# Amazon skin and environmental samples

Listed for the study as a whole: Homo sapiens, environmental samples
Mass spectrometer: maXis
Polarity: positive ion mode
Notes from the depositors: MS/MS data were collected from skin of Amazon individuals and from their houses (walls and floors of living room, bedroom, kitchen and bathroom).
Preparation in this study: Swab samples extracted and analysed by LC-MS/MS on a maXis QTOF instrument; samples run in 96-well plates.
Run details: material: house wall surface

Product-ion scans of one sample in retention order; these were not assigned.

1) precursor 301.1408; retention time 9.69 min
strong (>30%): 301.1435
medium (5-30%): 299.2002 267.1692 161.0934 281.1812 90.9769 266.1498 266.2245 227.1112 127.1101 137.0935 249.1503 113.0603 286.1264 253.8732 233.1123 244.1425 257.1367 240.1272 283.1547 233.1548 287.1294 299.3570

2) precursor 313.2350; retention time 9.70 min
strong (>30%): 313.2351
medium (5-30%): 311.2555 311.1520
weak (<5%): 243.7699 251.1344 295.2233 149.0314 311.1857 256.1781 196.1133 205.0891 173.1055 311.2151 280.1621 251.1659 297.1700 211.1518 86.0951 277.2235 257.2292 175.0991 123.0791 171.1078 190.0966 256.2608 129.0428 255.2625 202.1050

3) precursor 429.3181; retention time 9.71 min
strong (>30%): 429.3188
medium (5-30%): 427.3440 362.9171 377.2658 135.1152 217.1681 382.9595 172.1000 368.2233 413.2547 427.3328 231.9301 276.1701 268.1418 427.2450 275.9884 199.0923 226.9705 272.1017 409.3479 124.8632 271.0796 190.1350 358.3528 315.3531
weak (<5%): 206.1267 303.1907 393.2635

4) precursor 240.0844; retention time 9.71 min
strong (>30%): 172.0960 240.0848
medium (5-30%): 194.1139 99.0817 223.0936 158.0811 184.2006 222.1474 181.1215 87.0385 182.1477 225.1472 163.1082 180.0796 221.0790 179.0806 173.0921 87.0570 222.1178

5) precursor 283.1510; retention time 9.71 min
strong (>30%): 283.1513 186.1133
medium (5-30%): 264.1817 171.1208 200.1257 241.1696 249.1567 265.1442 90.9864 213.1237 199.0951 268.0734 281.1646 214.9910 184.1116 209.1144 281.1341 80.9432 241.1449 216.9250 267.1660 267.1173 198.0865 228.7350 101.0604
weak (<5%): 222.1296

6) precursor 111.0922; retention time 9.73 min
strong (>30%): 111.0910
medium (5-30%): 88.0056

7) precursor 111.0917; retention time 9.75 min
strong (>30%): 111.0917
weak (<5%): 108.8681

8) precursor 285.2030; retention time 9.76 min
strong (>30%): 285.2015 186.1159 85.1001 90.9756 167.0546
medium (5-30%): 283.1550 109.0673 266.1594 209.1289 184.2088 240.2722 107.0874 212.1121 217.0817 235.8888 195.0680 230.2047 244.1365 80.9468 190.1186 218.0803 283.2085 271.2303 233.1519 116.9833 172.0870 283.2319 115.9642

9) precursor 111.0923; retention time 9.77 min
strong (>30%): 111.0919
medium (5-30%): 110.0726 111.0535 111.0662

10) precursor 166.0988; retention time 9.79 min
strong (>30%): 124.0858 166.1007
medium (5-30%): 125.0919 85.0360 122.0997 124.0427 150.0804 107.0627 149.0907 97.0853 126.0834 123.1167 105.0726 148.0900 125.0782

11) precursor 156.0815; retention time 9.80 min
strong (>30%): 156.0815
medium (5-30%): 134.0705 95.0879 85.0763 137.0936

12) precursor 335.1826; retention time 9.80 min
strong (>30%): 335.1822 267.1498 333.1992
medium (5-30%): 151.1003 177.1174 218.1742 109.1047 319.2865 195.0986 133.0825 265.1408 273.1950 90.9732 277.1821 190.0967 191.1369 217.0803 236.0996 278.2025 89.0569 141.0887 221.0141 333.3354 273.1523 186.1105 275.1206 193.1044 317.2803

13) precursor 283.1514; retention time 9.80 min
strong (>30%): 283.1530
medium (5-30%): 199.1120 177.1227 86.0620 281.1688 101.0616 107.0853 172.0792 231.1346 267.1434 90.9751 139.0441 159.0989 186.1131 264.2238 201.1341 222.1297 204.1480 217.0766 125.1322 247.2432 281.1400 265.1683 281.2047 133.0963 266.1436 200.1308 267.1012

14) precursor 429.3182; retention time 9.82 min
strong (>30%): 429.3176
medium (5-30%): 427.2886 411.2646 335.2834 202.1389 226.1146 317.0959 393.2554 139.0792 158.9608 183.1659 253.1926 427.2968 368.2995 303.2737 249.1001 427.1720 198.0976 413.2667 321.0589 415.2655 226.9524 362.9132 393.3185 395.3635 173.1290 371.2430 386.1913

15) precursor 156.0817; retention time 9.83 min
strong (>30%): 156.0821
medium (5-30%): 114.1091 100.0755 113.0645 114.1261 138.0939
weak (<5%): 115.9620

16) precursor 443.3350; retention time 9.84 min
strong (>30%): 443.3355
medium (5-30%): 441.3250 441.3587 308.9115
weak (<5%): 441.2934 171.0036 89.0624 172.1364 353.1257 401.1596 85.1019 329.1163 145.1003 163.1538 441.2132 90.0652 172.0999 317.2515 310.1357 158.1197 409.2511 225.1112 248.0907 281.1510 441.1422 399.2478 301.1378 381.2494

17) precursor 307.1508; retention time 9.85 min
strong (>30%): 307.1524
medium (5-30%): 305.1579 141.1617 163.1284 151.0999 172.1017 261.0019 147.1164 238.0951 85.1000 211.0593 147.0826 152.0986 235.1106 240.0901 249.1346 177.0934 123.0856 205.0235 288.1508 159.0686 305.2050 263.1098 265.1615 305.2432 188.1172 237.1084 239.0931

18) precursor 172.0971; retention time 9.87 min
strong (>30%): 172.0953 87.0442 111.0463 119.0608 113.1067
medium (5-30%): 86.0582

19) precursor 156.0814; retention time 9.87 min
strong (>30%): 156.0816
weak (<5%): 137.0864

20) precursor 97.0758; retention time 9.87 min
strong (>30%): 97.0765
medium (5-30%): 97.0107

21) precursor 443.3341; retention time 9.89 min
strong (>30%): 443.3349
medium (5-30%): 441.2250 399.2489 441.1966
weak (<5%): 134.1026 171.0219 249.2193 343.1149 217.1621 441.3777 325.2364 237.1237 270.0921 407.2708 299.1471 441.3543 371.2851 374.2136 384.1896 425.3321 359.1848 279.1911 441.2153 441.3131 441.3691 381.1679 295.1992 205.0805

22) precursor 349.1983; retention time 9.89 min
strong (>30%): 349.1974 333.3014
medium (5-30%): 151.0956 347.1795 128.1500 333.2007 347.2055 89.0587 109.0630 280.1353 194.0972 290.0980 127.1437 265.1291 334.3134 290.2300 212.1669 211.0939 211.1228 281.1377 141.1594 304.2160 131.0764 266.1530 279.1546 331.2043 241.1047 191.1065

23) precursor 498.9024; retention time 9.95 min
strong (>30%): 226.9499 158.9643 267.1578 254.0996 90.9756
medium (5-30%): 362.9218 265.1451 496.5743 172.0959 217.1387 268.1211 102.0741 497.2897 149.1294 496.3311 210.1102 335.1705 396.3008 458.3554 361.1958 430.9156 355.2733 400.1370 138.1313 450.2496 419.2491 124.0846 397.1640

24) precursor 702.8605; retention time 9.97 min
strong (>30%): 181.1508 660.3280 420.1450 196.0964 696.5403 699.5454 293.2145 248.0218 292.1976 339.0358 290.8941 269.2527 647.1429 255.1067 145.1201 334.2502 505.3133 161.0782 307.2540 323.0066 362.1900 226.9463 479.2344 506.2208 433.3561 437.0056 641.4207 483.2160

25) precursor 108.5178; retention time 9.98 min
strong (>30%): 87.0034 98.0144
medium (5-30%): 99.0143 93.9551 96.0064 86.0047 107.0178 99.9462 79.9375
weak (<5%): 98.0847

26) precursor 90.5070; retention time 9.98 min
strong (>30%): 88.0225 88.0042 79.0173
medium (5-30%): 87.0043 79.9962 78.9975 88.9986 78.0013 87.1088

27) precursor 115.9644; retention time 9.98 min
strong (>30%): 115.9649
medium (5-30%): 97.0694 92.9500 74.9365 98.9609 113.9609 110.9583

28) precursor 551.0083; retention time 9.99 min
strong (>30%): 115.9588 527.9865 526.9925 528.9954 247.9313 527.4986 537.0018
medium (5-30%): 528.4953 133.9703 529.9938 250.9167 342.9242 227.9248 370.0715 480.2051 185.1324 321.9313 414.6577 461.9329 209.9717 311.9341 484.1995 519.0078 322.8528 168.0347 185.0080 259.9341 538.5083

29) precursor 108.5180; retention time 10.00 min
strong (>30%): 87.0041 98.0138 95.0141 96.0105
medium (5-30%): 88.9686 77.9978 105.0174 99.9482 86.0049 96.9833 99.0123 89.0061 93.0439 98.1281 93.1015 98.0769 100.9864 95.8939 99.9740 98.9807 99.0341 100.0138

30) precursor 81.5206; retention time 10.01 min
strong (>30%): 79.0181
medium (5-30%): 76.5160 79.5186

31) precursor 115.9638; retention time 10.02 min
strong (>30%): 107.0625 91.9992 115.9624 106.9453 113.9604 97.9686 108.9626 109.9346 85.9457 74.9297 99.0083 106.9659 105.0093 114.0899 92.9998 104.0130 82.9932 93.9281
medium (5-30%): 98.9609
